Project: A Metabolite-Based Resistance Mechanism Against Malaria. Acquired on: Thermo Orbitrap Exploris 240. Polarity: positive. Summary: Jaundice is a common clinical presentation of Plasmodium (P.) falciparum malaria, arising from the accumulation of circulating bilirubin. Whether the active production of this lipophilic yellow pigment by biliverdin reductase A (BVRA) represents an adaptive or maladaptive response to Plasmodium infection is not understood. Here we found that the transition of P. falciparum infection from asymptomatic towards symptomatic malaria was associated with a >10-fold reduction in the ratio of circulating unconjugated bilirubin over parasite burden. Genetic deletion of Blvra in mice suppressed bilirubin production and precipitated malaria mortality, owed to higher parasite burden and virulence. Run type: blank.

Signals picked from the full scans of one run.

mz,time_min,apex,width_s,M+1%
286.237,0.03,1.1e4,4,-
324.201,0.04,1.4e4,6,-
398.274,0.06,1.3e4,14,-
374.289,0.06,9.9e3,6,-
833.240,0.06,9.8e3,10,-
144.102,0.07,1.2e4,12,-
224.128,0.07,9.8e3,12,-
171.121,0.09,1.5e4,42,-
225.159,0.09,1.3e4,28,-
294.191,0.09,1.1e4,39,-
300.181,0.10,1.6e4,41,-
500.378,0.10,1.1e4,6,-
244.227,0.10,1.1e4,30,-
332.344,0.12,2.1e4,33,-
253.128,0.12,1.3e4,12,-
291.252,0.12,1.2e4,29,-
152.070,0.13,1.6e4,41,-
281.195,0.13,1.4e4,33,-
135.080,0.13,1.2e4,15,-
453.324,0.15,1.0e4,11,-
372.346,0.15,1.0e4,11,-
722.506,0.15,9.9e3,8,-
218.978,0.15,9.8e3,16,-
210.112,0.17,1.9e4,23,-
393.297,0.17,1.5e4,36,-
229.272,0.17,1.1e4,13,-
237.232,0.17,1.1e4,6,-
284.961,0.17,1.1e4,6,-
275.110,0.18,1.6e4,35,-
91.006,0.18,1.4e4,21,-
101.059,0.18,9.8e3,25,-
286.237,0.18,9.8e3,20,-
496.383,0.20,1.2e4,12,-
128.107,0.20,1.1e4,28,-
284.178,0.20,1.0e4,9,-
394.316,0.20,1.0e4,18,-
195.138,0.20,1.0e4,10,-
112.018,0.21,1.5e4,20,-
214.143,0.21,1.4e4,38,-
268.104,0.21,1.2e4,6,-
